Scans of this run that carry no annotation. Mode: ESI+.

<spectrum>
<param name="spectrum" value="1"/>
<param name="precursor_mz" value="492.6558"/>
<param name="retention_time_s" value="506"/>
<mz>474.108 456.148 475.098 476.122 457.080 257.944 217.798 439.179 269.866 293.960 246.865 437.991 307.053 275.849</mz>
<intensity>100 43 16 13 12 10 7 6 6 6 3 2 2 2</intensity>
</spectrum>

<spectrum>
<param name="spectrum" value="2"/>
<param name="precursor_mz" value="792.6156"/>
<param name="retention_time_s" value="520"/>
<mz>728.279 729.237 730.260 494.072 728.685 701.189</mz>
<intensity>100 47 11 2 2 1</intensity>
</spectrum>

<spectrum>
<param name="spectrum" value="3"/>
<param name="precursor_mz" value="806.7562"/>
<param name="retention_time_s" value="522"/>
<mz>742.304 743.258 744.280 742.564</mz>
<intensity>100 49 14 3</intensity>
</spectrum>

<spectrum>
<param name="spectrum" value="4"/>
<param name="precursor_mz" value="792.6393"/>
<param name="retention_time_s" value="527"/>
<mz>728.266 729.279 494.039 495.001 728.465 711.238 496.074 774.239 771.558 494.195 731.289 773.410 772.810 672.553</mz>
<intensity>100 79 67 27 25 23 16 16 15 14 13 11 11 11</intensity>
</spectrum>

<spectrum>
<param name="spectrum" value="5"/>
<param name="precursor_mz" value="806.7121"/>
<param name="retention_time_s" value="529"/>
<mz>742.251 743.291 494.053 510.054 744.236 725.145 742.560 333.909 726.107 444.959 743.929 788.070 510.918 744.431</mz>
<intensity>100 64 41 11 10 9 7 6 5 5 4 4 4 4</intensity>
</spectrum>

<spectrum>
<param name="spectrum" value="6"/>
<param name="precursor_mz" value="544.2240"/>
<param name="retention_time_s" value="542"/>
<mz>393.056 375.092 411.153 255.166 249.922 208.991 394.178 525.990 376.107 349.976 483.159 295.178 215.897 412.021</mz>
<intensity>100 51 33 19 14 13 12 11 11 11 10 10 10 9</intensity>
</spectrum>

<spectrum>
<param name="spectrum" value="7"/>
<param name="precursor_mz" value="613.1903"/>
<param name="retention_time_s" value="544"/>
<mz>318.082 593.156 319.071 582.241 335.023 533.053 228.944 469.240 532.041 381.025 596.025 349.053 483.118 481.928</mz>
<intensity>100 24 22 17 16 15 13 12 12 11 11 10 9 9</intensity>
</spectrum>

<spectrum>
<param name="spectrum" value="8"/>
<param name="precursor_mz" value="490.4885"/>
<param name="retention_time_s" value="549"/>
<mz>472.102 454.143 473.096 455.107 436.106 437.128 291.982 298.024 255.964 316.021 456.124 474.169 274.040 230.001</mz>
<intensity>100 85 37 30 21 6 5 4 3 3 3 3 2 2</intensity>
</spectrum>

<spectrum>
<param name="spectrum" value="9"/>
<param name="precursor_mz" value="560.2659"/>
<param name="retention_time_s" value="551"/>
<mz>542.192 477.085 391.067 543.056 424.929 497.178 516.713 540.183 433.185 205.053 314.840 251.180 408.998 409.163</mz>
<intensity>100 37 36 36 29 23 23 22 22 20 19 17 17 15</intensity>
</spectrum>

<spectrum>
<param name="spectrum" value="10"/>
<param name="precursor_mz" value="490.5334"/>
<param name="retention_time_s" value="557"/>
<mz>472.111 454.117 473.130 455.105 436.109 437.068 255.895 291.843 315.978 456.100 273.980 290.959 256.926 297.864</mz>
<intensity>100 70 27 21 20 7 6 4 4 4 3 2 2 2</intensity>
</spectrum>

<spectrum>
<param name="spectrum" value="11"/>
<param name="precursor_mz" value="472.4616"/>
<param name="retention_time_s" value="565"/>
<mz>454.105 455.041 315.974 456.035 434.959 316.865 436.146 298.022 337.960 216.178 444.115 248.022 259.053 235.897</mz>
<intensity>100 27 14 11 5 3 3 2 2 2 2 2 2 2</intensity>
</spectrum>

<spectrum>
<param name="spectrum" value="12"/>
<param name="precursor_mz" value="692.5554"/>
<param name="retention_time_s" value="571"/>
<mz>554.178 579.083 656.326 580.184 283.843 632.209 674.330 512.303 633.145 366.993 655.970 396.834 593.490 385.866</mz>
<intensity>100 95 53 48 47 45 41 41 39 36 31 30 30 29</intensity>
</spectrum>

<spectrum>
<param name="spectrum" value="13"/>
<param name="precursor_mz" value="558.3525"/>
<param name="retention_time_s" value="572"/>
<mz>246.990 293.959 351.241 264.991 425.017 411.147 477.085 542.116 260.053 369.180 425.960 479.998 298.926 296.928</mz>
<intensity>100 89 83 82 81 56 56 55 52 51 45 45 42 41</intensity>
</spectrum>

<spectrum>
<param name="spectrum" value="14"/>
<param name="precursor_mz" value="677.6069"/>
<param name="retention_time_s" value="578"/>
<mz>659.151 660.169 661.118 615.161 632.075 659.766 658.199 614.139 642.117 659.317 643.238 595.803 536.397 467.116</mz>
<intensity>100 95 64 31 25 23 20 19 19 17 15 14 13 12</intensity>
</spectrum>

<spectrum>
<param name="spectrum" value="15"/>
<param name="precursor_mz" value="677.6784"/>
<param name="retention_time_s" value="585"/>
<mz>660.960 659.194 660.269 563.208 563.649 661.241 657.835 468.059 388.147 528.962 661.522 425.960 479.928 664.182</mz>
<intensity>100 93 68 59 50 44 43 37 36 33 31 31 31 29</intensity>
</spectrum>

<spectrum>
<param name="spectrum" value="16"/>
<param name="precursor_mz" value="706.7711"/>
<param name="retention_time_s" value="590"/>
<mz>593.224 365.984 379.985 594.202 350.012 479.088 595.240 463.102 381.023 366.975 493.055 384.023 232.015 248.014</mz>
<intensity>100 47 34 27 27 14 11 10 9 8 7 7 6 4</intensity>
</spectrum>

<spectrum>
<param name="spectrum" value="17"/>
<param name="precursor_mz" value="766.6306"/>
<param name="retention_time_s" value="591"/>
<mz>684.319 685.336 749.392 666.334 667.376 750.271 705.211 535.072 686.303 322.900 683.325 701.335 529.055 683.639</mz>
<intensity>100 36 11 5 5 3 2 2 1 1 1 1 1 1</intensity>
</spectrum>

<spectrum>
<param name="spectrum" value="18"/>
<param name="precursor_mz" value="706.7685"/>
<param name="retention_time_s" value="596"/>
<mz>593.219 366.011 379.895 381.005 595.110 382.085 478.999 349.958 594.214 291.043 493.093 594.457 366.990 463.060</mz>
<intensity>100 39 24 22 19 18 17 14 14 13 13 12 11 11</intensity>
</spectrum>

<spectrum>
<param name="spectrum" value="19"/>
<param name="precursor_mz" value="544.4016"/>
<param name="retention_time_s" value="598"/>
<mz>377.056 378.124 529.149 393.098 411.149 175.019 172.990 403.041 377.333 394.130 269.028 291.017 189.027 412.084</mz>
<intensity>100 45 28 25 23 13 10 8 7 6 6 6 6 5</intensity>
</spectrum>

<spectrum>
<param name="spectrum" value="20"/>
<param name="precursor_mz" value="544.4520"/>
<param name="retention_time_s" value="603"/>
<mz>377.124 393.165 358.803 285.147 529.041 378.148 213.209 463.990 247.084 528.284 313.865 378.325 420.960 529.205</mz>
<intensity>100 74 33 33 33 28 23 22 20 20 20 19 19 18</intensity>
</spectrum>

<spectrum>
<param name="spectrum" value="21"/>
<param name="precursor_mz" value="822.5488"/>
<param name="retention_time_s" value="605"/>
<mz>764.280 661.196 765.251 662.212 399.953 803.356 645.279 383.909 766.245 663.144 563.104 561.030 603.158 545.073</mz>
<intensity>100 59 55 20 19 13 13 13 10 8 7 7 7 6</intensity>
</spectrum>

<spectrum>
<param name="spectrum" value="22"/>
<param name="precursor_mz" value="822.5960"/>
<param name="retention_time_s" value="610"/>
<mz>661.275 803.353 591.142 804.272 764.336 383.924 401.985 592.174 563.130 662.209 795.311 785.194 794.291 805.306</mz>
<intensity>100 95 61 44 42 41 40 39 37 36 34 32 32 32</intensity>
</spectrum>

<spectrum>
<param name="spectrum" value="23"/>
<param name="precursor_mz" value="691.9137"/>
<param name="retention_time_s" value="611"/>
<mz>674.152 673.219 675.205 646.214 656.143 647.223 629.165 628.128 674.575 655.282 648.219 620.183 672.793 657.182</mz>
<intensity>100 98 29 16 15 11 10 9 9 7 6 6 5 5</intensity>
</spectrum>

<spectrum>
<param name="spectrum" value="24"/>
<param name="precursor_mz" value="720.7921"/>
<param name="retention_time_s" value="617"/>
<mz>607.262 380.009 608.229 364.025 493.113 381.006 609.245 232.026 365.015 494.099 398.018 477.118 382.026 247.980</mz>
<intensity>100 87 28 27 20 18 12 9 7 7 7 7 6 6</intensity>
</spectrum>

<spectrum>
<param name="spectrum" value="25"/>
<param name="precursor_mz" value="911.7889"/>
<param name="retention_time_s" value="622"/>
<mz>467.089 893.484 894.467 456.073 468.074 524.169 875.392 685.271 455.056 895.383 827.894 730.366 538.204 686.403</mz>
<intensity>100 87 59 48 44 38 26 25 25 23 21 19 19 17</intensity>
</spectrum>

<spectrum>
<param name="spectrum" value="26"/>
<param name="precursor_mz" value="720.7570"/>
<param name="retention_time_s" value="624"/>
<mz>607.232 379.962 493.114 608.217 363.983 381.067 477.131 381.972 609.243 364.953 380.830 397.954 494.975 608.414</mz>
<intensity>100 70 24 20 18 13 9 9 8 8 7 6 5 5</intensity>
</spectrum>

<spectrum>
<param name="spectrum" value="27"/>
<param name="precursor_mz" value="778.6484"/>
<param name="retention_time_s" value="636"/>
<mz>617.130 631.180 545.087 517.046 618.150 559.063 531.046 706.274 369.962 546.114 531.998 265.948 355.931 660.257</mz>
<intensity>100 86 77 71 61 58 49 39 30 26 26 24 24 23</intensity>
</spectrum>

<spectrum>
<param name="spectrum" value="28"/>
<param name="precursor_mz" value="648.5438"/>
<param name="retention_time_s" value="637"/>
<mz>535.170 350.021 563.138 335.880 435.078 463.114 321.981 368.001 536.057 549.081 448.977 351.018 339.992 435.966</mz>
<intensity>100 50 48 42 41 26 20 18 17 15 15 14 11 11</intensity>
</spectrum>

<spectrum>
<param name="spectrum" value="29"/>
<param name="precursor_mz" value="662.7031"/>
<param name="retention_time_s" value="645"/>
<mz>549.165 336.005 449.045 550.150 336.964 217.982 353.982 450.073 551.135 235.998 467.051 338.000 321.983 618.275</mz>
<intensity>100 81 32 23 14 12 11 9 6 4 2 2 2 2</intensity>
</spectrum>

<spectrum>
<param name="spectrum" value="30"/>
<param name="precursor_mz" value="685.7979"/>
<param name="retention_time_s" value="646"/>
<mz>640.298 641.231 196.019 642.233 214.017 527.164 427.061 612.227 444.962 197.004 528.094 639.656</mz>
<intensity>100 36 12 5 4 3 3 3 2 2 2 1</intensity>
</spectrum>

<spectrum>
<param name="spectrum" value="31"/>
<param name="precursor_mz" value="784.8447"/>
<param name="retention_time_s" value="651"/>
<mz>261.985 243.988 540.987 523.156 262.984 233.986 361.971 756.294 524.127 495.073 623.224 362.958 279.925 245.026</mz>
<intensity>100 82 22 21 15 10 9 8 7 7 6 4 4 4</intensity>
</spectrum>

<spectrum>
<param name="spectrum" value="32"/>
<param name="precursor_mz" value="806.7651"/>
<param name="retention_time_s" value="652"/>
<mz>645.220 383.979 646.206 545.093 384.953 546.146 647.255 401.931 265.960 563.147 547.119 283.975 385.852 564.161</mz>
<intensity>100 74 42 29 13 12 10 7 6 3 3 3 2 2</intensity>
</spectrum>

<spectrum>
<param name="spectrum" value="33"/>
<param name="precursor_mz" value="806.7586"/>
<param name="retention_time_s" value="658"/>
<mz>645.226 383.981 646.202 545.100 384.965 546.131 266.001 647.221 402.001 385.945 266.978 283.997 787.346 402.985</mz>
<intensity>100 71 39 38 16 13 10 8 4 4 3 3 2 2</intensity>
</spectrum>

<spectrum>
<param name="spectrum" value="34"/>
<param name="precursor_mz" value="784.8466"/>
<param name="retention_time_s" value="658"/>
<mz>261.975 243.992 523.079 541.053 262.991 756.316 233.970 362.003 524.160 245.039 494.796 757.244 495.096 541.999</mz>
<intensity>100 65 24 16 13 12 12 9 6 6 5 5 4 4</intensity>
</spectrum>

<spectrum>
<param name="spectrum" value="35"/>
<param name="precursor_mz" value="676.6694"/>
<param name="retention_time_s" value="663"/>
<mz>563.222 350.001 564.172 336.019 463.061 351.021 449.054 367.972 464.071 337.012 217.960 565.150 232.019 353.955</mz>
<intensity>100 68 29 26 16 15 14 7 6 6 5 4 4 4</intensity>
</spectrum>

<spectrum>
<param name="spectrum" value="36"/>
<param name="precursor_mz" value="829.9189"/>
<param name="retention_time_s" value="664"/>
<mz>784.331 785.254 244.026 262.002 541.097 786.264 523.106 542.096 362.041 756.216 540.708 263.072 244.996 495.038</mz>
<intensity>100 44 18 18 13 9 6 4 3 3 2 2 2 2</intensity>
</spectrum>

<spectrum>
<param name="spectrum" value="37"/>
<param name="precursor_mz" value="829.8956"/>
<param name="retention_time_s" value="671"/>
<mz>784.347 785.258 262.006 244.008 541.078 786.233 523.128 783.727 542.081 756.341 262.958 245.031 362.064 540.493</mz>
<intensity>100 45 22 19 13 10 5 4 4 4 4 2 2 2</intensity>
</spectrum>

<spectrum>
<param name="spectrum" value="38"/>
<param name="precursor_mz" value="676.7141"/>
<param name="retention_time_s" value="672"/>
<mz>563.190 350.011 564.178 463.079 335.983 449.059 351.008 477.096 464.067 217.991 232.000 368.000 577.266 565.161</mz>
<intensity>100 62 23 23 22 16 13 12 7 6 6 4 4 3</intensity>
</spectrum>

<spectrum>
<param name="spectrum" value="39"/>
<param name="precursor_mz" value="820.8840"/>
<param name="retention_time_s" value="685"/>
<mz>659.254 398.001 660.235 559.149 383.970 545.138 398.970 661.254 560.132 265.960 399.922 384.986 280.029 426.147</mz>
<intensity>100 55 40 26 17 14 11 11 6 5 4 3 3 3</intensity>
</spectrum>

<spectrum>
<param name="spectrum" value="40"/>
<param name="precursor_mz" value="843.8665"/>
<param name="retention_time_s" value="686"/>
<mz>798.331 799.322 276.002 244.020 800.315 797.923 555.148 257.999 541.057 277.005 261.932 798.917 375.964 245.079</mz>
<intensity>100 46 12 11 10 9 9 8 8 6 5 4 3 3</intensity>
</spectrum>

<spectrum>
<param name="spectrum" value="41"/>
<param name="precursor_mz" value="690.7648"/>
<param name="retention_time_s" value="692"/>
<mz>577.212 350.002 363.975 578.179 463.071 351.046 477.163 365.020 231.969 367.924 464.075 381.977 579.242 218.009</mz>
<intensity>100 60 34 27 23 13 11 9 8 5 4 4 3 3</intensity>
</spectrum>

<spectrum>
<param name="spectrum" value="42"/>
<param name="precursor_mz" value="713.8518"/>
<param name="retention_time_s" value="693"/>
<mz>668.350 669.280 210.047 670.346 228.050 640.336 555.246 196.050 214.033 455.093 211.061 556.229 669.958 440.931</mz>
<intensity>100 35 11 6 4 3 3 2 2 2 1 1 1 1</intensity>
</spectrum>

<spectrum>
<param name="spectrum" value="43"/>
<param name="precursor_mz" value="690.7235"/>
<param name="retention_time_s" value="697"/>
<mz>577.220 350.001 363.998 578.221 463.077 351.002 477.085 232.034 365.027 579.191 368.007 464.063 382.032 249.936</mz>
<intensity>100 65 28 27 17 11 9 9 6 6 4 3 3 3</intensity>
</spectrum>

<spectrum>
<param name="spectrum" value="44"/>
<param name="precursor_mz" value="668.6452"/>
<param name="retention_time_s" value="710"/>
<mz>210.002 555.169 228.008 196.013 441.079 214.034 640.264 556.146 211.041 442.032 455.000 641.339 200.019 229.034</mz>
<intensity>100 69 55 41 29 26 24 15 14 12 9 7 6 5</intensity>
</spectrum>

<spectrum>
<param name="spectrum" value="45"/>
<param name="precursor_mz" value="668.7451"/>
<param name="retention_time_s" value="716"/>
<mz>210.031 228.035 555.187 196.040 640.323 214.022 441.052 455.069 210.997 556.169 199.911 228.956 641.314 328.069</mz>
<intensity>100 51 45 31 28 24 18 13 12 12 10 5 5 5</intensity>
</spectrum>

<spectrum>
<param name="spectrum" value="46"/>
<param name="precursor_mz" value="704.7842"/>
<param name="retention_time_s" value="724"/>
<mz>591.242 364.029 477.104 592.243 365.015 232.026 382.046 478.104 366.032 593.199 250.029 350.026 479.119 232.954</mz>
<intensity>100 90 31 25 18 11 8 7 5 3 3 3 2 2</intensity>
</spectrum>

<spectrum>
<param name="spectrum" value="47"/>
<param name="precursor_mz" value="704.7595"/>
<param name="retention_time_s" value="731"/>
<mz>364.036 591.253 477.092 592.210 365.022 231.968 478.081 381.997 593.262 366.017 249.955 495.088 210.049 232.981</mz>
<intensity>100 95 27 24 19 12 9 7 5 4 3 2 2 2</intensity>
</spectrum>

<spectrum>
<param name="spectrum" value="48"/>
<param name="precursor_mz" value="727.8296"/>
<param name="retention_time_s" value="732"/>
<mz>682.342 683.287 210.016 684.309 228.028 569.264 229.052 654.385 455.121 211.034 570.206 455.961 681.654 472.577</mz>
<intensity>100 40 13 9 7 3 3 3 3 2 1 1 1 1</intensity>
</spectrum>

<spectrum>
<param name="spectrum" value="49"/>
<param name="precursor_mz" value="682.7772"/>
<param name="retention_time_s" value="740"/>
<mz>209.998 228.035 569.200 455.086 654.323 211.049 456.092 570.216 229.072 200.037 655.261 341.966 601.029 472.467</mz>
<intensity>100 69 39 27 22 15 10 8 8 8 7 4 3 2</intensity>
</spectrum>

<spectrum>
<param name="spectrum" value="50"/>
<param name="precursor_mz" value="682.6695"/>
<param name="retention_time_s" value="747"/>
<mz>210.026 228.003 569.227 455.084 654.310 570.201 211.014 456.079 228.980 200.045 342.045 199.820 655.357 621.354</mz>
<intensity>100 58 28 27 18 8 7 7 6 4 4 4 4 4</intensity>
</spectrum>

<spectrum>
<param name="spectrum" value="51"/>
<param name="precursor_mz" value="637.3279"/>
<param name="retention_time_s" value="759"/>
<mz>380.130 381.134 539.109 557.190 555.112 491.114 382.171 358.996 226.925 619.249 292.834 479.305 610.241 495.022</mz>
<intensity>100 28 12 11 7 6 6 5 5 4 4 4 4 4</intensity>
</spectrum>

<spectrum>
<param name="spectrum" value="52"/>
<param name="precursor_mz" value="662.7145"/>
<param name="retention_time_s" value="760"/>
<mz>380.108 489.183 582.041 551.292 381.078 579.109 340.991 550.915 607.307 534.223 335.987 600.428 549.159 511.192</mz>
<intensity>100 24 23 20 17 17 14 14 14 13 13 10 10 10</intensity>
</spectrum>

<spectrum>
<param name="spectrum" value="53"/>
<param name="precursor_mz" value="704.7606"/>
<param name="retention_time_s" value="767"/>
<mz>591.221 364.002 477.110 592.201 365.026 381.996 232.033 478.130 687.236 593.153 587.257 366.038 688.116 504.120</mz>
<intensity>100 97 29 27 17 12 10 8 3 3 2 2 2 2</intensity>
</spectrum>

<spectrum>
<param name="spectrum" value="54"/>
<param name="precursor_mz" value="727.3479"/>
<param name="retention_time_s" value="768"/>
<mz>682.308 435.108 453.125 683.299 436.072 707.115 454.142 210.018 695.251 707.521 707.920 706.304 696.285 689.415</mz>
<intensity>100 87 37 30 29 21 16 14 14 11 10 10 10 6</intensity>
</spectrum>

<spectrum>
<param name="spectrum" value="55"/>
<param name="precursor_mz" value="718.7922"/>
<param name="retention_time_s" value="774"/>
<mz>605.269 364.043 591.250 378.028 606.263 491.144 365.009 477.126 592.238 492.111 379.007 232.019 246.020 382.023</mz>
<intensity>100 96 60 54 30 29 23 20 14 11 11 11 9 7</intensity>
</spectrum>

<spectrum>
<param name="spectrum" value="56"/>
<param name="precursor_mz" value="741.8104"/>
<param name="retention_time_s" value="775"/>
<mz>696.351 697.308 224.048 228.045 210.029 698.358 469.140 695.584 473.048 583.228 241.992 668.187 225.087 668.415</mz>
<intensity>100 39 10 9 8 6 3 2 2 2 2 2 2 2</intensity>
</spectrum>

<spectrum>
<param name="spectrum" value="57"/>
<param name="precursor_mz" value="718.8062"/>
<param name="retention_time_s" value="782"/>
<mz>605.271 364.016 378.036 606.262 491.141 591.270 365.026 379.028 477.115 231.999 592.282 382.092 492.107 246.025</mz>
<intensity>100 73 56 32 30 28 16 11 11 8 8 7 6 4</intensity>
</spectrum>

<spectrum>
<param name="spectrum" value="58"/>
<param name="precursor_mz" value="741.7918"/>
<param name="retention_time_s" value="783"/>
<mz>696.355 697.334 224.046 698.334 210.036 228.034 242.064 469.139 668.364 584.245 473.095</mz>
<intensity>100 36 10 7 5 5 3 2 2 2 1</intensity>
</spectrum>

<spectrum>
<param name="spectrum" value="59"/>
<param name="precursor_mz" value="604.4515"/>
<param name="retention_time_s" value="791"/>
<mz>523.143 522.073 524.165 602.427 521.264 543.446 543.900 544.987 505.947 542.800 602.107 504.022 564.202 544.482</mz>
<intensity>100 24 24 23 18 13 11 9 9 9 8 7 6 6</intensity>
</spectrum>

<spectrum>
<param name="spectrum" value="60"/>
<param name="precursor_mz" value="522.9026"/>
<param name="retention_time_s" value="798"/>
<mz>298.184 270.183 299.184 271.153 296.131 300.179 268.150 350.959 478.492 272.207 433.366 520.584 500.522 253.866</mz>
<intensity>100 80 13 12 3 3 3 2 2 2 1 1 1 1</intensity>
</spectrum>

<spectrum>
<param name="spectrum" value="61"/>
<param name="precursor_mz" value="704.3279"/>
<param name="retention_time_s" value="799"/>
<mz>364.009 591.213 477.079 364.989 592.098 423.030 686.423 685.273 532.271 642.523 593.241 671.180 453.216 395.022</mz>
<intensity>100 56 21 17 16 10 9 8 7 7 7 6 6 6</intensity>
</spectrum>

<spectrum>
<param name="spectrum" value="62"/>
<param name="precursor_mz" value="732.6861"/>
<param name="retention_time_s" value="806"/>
<mz>605.264 377.937 619.353 364.000 620.398 246.018 379.082 606.270 491.030 560.344 645.268 634.303 671.222 660.428</mz>
<intensity>100 60 47 42 21 20 16 15 12 12 12 11 10 10</intensity>
</spectrum>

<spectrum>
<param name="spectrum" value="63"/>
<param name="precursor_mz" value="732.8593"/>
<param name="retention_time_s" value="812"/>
<mz>619.235 605.242 378.039 363.939 491.239 551.173 505.088 607.265 620.323 671.527 573.415 654.054 562.147 378.948</mz>
<intensity>100 89 80 56 27 27 25 21 17 16 15 14 14 14</intensity>
</spectrum>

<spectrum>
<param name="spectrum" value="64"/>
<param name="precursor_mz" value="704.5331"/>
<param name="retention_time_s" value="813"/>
<mz>364.008 591.213 477.064 625.308 687.538 502.960 685.412 688.353 232.866 364.810 688.047 365.127 592.284 231.927</mz>
<intensity>100 78 19 15 15 15 13 13 13 12 11 9 9 8</intensity>
</spectrum>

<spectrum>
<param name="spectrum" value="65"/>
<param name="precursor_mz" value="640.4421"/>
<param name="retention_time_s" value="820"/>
<mz>318.900 621.119 623.992 342.084 576.304 358.960 356.960 517.178 330.089 379.871 285.054 359.865 536.649 606.367</mz>
<intensity>100 80 77 62 60 56 54 52 51 48 46 46 46 45</intensity>
</spectrum>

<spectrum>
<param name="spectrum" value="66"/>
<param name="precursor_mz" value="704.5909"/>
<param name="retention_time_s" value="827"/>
<mz>625.277 364.043 626.258 591.120 645.449 591.262 544.772 577.334 624.910 232.006 382.210 366.043 491.084 477.071</mz>
<intensity>100 89 49 49 41 28 24 21 21 20 20 20 16 16</intensity>
</spectrum>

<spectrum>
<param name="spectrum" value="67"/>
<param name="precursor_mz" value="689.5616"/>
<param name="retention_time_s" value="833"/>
<mz>577.238 349.977 608.203 578.147 673.179 619.428 349.125 652.240 607.036 367.984 405.077 505.109 609.209 311.180</mz>
<intensity>100 68 32 30 24 24 24 23 22 22 21 20 20 20</intensity>
</spectrum>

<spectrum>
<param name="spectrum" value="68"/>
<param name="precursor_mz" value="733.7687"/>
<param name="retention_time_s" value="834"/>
<mz>615.355 674.293 675.416 509.210 689.272 716.492 671.309 491.084 450.522 597.178 673.402 504.959 671.508 614.158</mz>
<intensity>100 88 75 54 45 41 41 39 38 34 34 31 31 30</intensity>
</spectrum>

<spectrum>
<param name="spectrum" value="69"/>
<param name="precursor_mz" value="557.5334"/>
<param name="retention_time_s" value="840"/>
<mz>539.243 300.991 539.805 348.866 308.366 390.366 283.116 512.053 540.184 541.178 322.847 287.147 217.053 383.240</mz>
<intensity>100 61 41 40 35 30 28 27 26 26 25 25 24 18</intensity>
</spectrum>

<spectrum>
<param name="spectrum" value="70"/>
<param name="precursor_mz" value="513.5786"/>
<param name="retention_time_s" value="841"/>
<mz>469.264 349.741 244.959 351.959 389.897 235.865 451.283 375.841 182.959 284.115 230.959 361.209 496.093 233.210</mz>
<intensity>100 79 62 49 43 37 35 35 32 28 23 22 22 20</intensity>
</spectrum>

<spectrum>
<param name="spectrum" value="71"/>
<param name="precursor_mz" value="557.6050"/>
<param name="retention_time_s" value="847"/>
<mz>511.092 371.116 471.209 477.148 177.991 296.803 472.241 539.347 492.991 474.900 264.991 276.990 538.147 319.147</mz>
<intensity>100 32 27 25 25 21 20 17 15 14 13 12 11 10</intensity>
</spectrum>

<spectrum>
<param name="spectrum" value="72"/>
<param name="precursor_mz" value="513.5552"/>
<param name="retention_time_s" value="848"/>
<mz>495.229 494.054 387.928 349.740 228.866 227.209 441.085 320.991 269.021 444.086 357.896 390.814 300.877</mz>
<intensity>100 43 34 34 33 22 22 19 16 15 13 11 3</intensity>
</spectrum>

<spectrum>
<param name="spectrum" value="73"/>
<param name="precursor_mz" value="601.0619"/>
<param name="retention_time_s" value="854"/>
<mz>599.276 519.087 582.246 583.308 285.084 582.423 531.990 238.866 540.241 544.210 358.991 581.272 264.209 583.959</mz>
<intensity>100 85 83 68 67 66 48 45 41 40 37 36 30 27</intensity>
</spectrum>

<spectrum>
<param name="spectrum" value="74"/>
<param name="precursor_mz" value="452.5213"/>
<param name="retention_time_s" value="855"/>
<mz>312.185 238.959 313.196 172.053 410.178 435.095 315.053 407.322 209.959 438.116 408.115 186.178 310.118 184.209</mz>
<intensity>100 19 17 16 13 12 11 11 11 8 7 7 4 4</intensity>
</spectrum>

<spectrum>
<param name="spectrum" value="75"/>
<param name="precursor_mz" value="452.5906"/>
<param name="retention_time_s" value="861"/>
<mz>312.183 284.147 407.036 434.959 310.959 313.119 310.126 288.865 184.052 369.146 172.146 313.272 435.383</mz>
<intensity>100 16 15 11 11 10 8 4 3 3 3 3 1</intensity>
</spectrum>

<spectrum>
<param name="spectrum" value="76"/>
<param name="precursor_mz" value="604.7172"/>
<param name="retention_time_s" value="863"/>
<mz>602.806 581.635 602.416 602.992 582.158 523.098 324.959 405.085 549.525 524.034 423.824 582.803 208.960 543.698</mz>
<intensity>100 57 54 47 33 29 22 21 21 19 19 19 19 18</intensity>
</spectrum>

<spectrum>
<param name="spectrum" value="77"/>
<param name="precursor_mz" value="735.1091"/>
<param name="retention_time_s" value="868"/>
<mz>733.331 654.248 512.179 595.116 519.211 535.057 520.182 515.116 387.241 675.366 675.591 715.991 607.554 615.303</mz>
<intensity>100 79 51 50 38 33 29 27 23 22 19 18 18 16</intensity>
</spectrum>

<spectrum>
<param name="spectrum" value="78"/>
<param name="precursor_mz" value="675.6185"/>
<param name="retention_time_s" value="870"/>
<mz>563.086 463.063 338.991 511.971 335.960 421.147 657.803 360.928 593.091 367.975 458.984 533.151 555.218 431.053</mz>
<intensity>100 80 64 60 59 57 55 55 53 51 50 47 41 40</intensity>
</spectrum>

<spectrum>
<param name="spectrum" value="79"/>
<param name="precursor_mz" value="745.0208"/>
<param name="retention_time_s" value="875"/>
<mz>663.322 664.356 665.344 607.265 608.170 675.246 686.242 699.368 609.209 740.522 666.575 663.898 607.674 551.142</mz>
<intensity>100 56 18 14 8 2 2 2 2 2 2 2 1 1</intensity>
</spectrum>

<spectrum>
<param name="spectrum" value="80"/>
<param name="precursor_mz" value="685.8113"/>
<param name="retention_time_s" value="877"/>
<mz>515.150 403.991 598.370 640.206 546.494 654.245 642.522 309.116 639.397 668.267 405.028 513.272 667.338 468.147</mz>
<intensity>100 23 22 21 19 18 18 16 15 15 13 13 11 10</intensity>
</spectrum>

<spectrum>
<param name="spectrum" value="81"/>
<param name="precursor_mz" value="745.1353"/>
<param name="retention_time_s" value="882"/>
<mz>663.360 664.384 607.254 665.421 608.343 664.023 609.263 662.671 629.331 497.334 496.022 639.397 632.211 660.897</mz>
<intensity>100 55 15 10 7 5 4 4 3 3 2 2 2 2</intensity>
</spectrum>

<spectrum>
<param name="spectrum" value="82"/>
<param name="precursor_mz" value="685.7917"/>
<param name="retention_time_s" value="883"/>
<mz>603.087 639.117 341.116 666.066 275.022 571.241 487.084 627.367 590.303 558.209 463.241 228.084 668.334 404.897</mz>
<intensity>100 64 64 63 60 55 45 38 36 32 32 32 30 28</intensity>
</spectrum>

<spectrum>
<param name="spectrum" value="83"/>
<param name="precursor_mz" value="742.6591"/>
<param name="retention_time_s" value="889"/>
<mz>663.421 664.338 608.294 607.285 665.273 683.492 606.866 659.332 531.209 551.243 684.484 663.957 724.398 553.053</mz>
<intensity>100 35 12 11 7 6 4 4 3 3 3 3 3 3</intensity>
</spectrum>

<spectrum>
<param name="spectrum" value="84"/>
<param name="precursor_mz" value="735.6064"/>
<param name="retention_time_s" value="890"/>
<mz>654.224 655.281 677.401 654.437 560.085 705.181 733.613 653.984 565.210 655.353 488.209 716.586 574.429 415.803</mz>
<intensity>100 88 80 39 38 37 31 26 21 21 19 17 16 14</intensity>
</spectrum>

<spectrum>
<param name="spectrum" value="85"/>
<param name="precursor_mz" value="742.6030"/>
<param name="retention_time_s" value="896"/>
<mz>663.351 664.338 608.296 552.211 607.241 568.178 696.241 741.084 683.305 697.303 547.116 663.763 684.344 609.587</mz>
<intensity>100 31 19 17 11 10 9 9 9 8 7 6 6 5</intensity>
</spectrum>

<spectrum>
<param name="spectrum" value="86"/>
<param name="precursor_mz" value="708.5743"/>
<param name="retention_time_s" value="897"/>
<mz>663.350 607.344 639.421 664.332 608.319 654.428 663.503 672.272 626.898 661.319 215.053 625.804 641.372 618.397</mz>
<intensity>100 68 52 41 36 16 14 13 11 10 9 9 8 7</intensity>
</spectrum>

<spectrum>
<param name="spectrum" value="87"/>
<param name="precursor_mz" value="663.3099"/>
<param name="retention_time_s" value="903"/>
<mz>608.300 607.290 551.143 549.114 335.927 550.115 448.998 347.991 336.079 533.335 617.239 617.439 218.084 661.371</mz>
<intensity>100 79 71 63 60 55 43 35 34 30 28 28 27 26</intensity>
</spectrum>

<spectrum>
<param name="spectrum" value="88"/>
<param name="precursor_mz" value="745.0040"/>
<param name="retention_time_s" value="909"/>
<mz>664.309 663.750 464.430 504.397 631.695 214.994 685.459 743.418 466.277 615.460 461.022 439.178 510.214 464.084</mz>
<intensity>100 25 22 21 21 16 14 13 13 13 12 12 12 10</intensity>
</spectrum>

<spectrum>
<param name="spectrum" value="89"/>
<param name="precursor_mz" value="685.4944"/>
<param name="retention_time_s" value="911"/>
<mz>531.117 572.310 571.207 640.149 489.180 585.372 668.249 486.209 641.460 658.429 668.416 288.990 598.397 585.153</mz>
<intensity>100 62 60 58 52 51 46 44 38 37 34 32 32 32</intensity>
</spectrum>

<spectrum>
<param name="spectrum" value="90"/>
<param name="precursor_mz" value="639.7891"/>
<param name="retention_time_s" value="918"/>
<mz>457.195 358.992 556.930 303.146 285.053 539.115 359.991 355.085 555.271 225.928 572.241 309.896 621.334 197.053</mz>
<intensity>100 59 36 32 28 25 25 21 17 15 13 12 12 11</intensity>
</spectrum>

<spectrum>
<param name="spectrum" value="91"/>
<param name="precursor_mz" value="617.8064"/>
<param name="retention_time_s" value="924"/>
<mz>600.429 191.053 322.115 283.062 599.562 505.297 487.178 586.272 331.143 359.022 599.241 246.085 520.335 499.586</mz>
<intensity>100 71 58 58 50 50 50 47 43 41 36 36 33 33</intensity>
</spectrum>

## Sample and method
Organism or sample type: Fungi
Instrument: amaZon X
Study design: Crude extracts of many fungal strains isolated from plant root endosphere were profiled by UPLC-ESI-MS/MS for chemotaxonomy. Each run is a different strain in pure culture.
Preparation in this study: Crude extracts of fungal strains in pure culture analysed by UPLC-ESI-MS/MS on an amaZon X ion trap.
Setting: root endosphere isolate
Material: crude extract of pure fungal culture
Method: UPLC-ESI-MS/MS, amaZon X
Title: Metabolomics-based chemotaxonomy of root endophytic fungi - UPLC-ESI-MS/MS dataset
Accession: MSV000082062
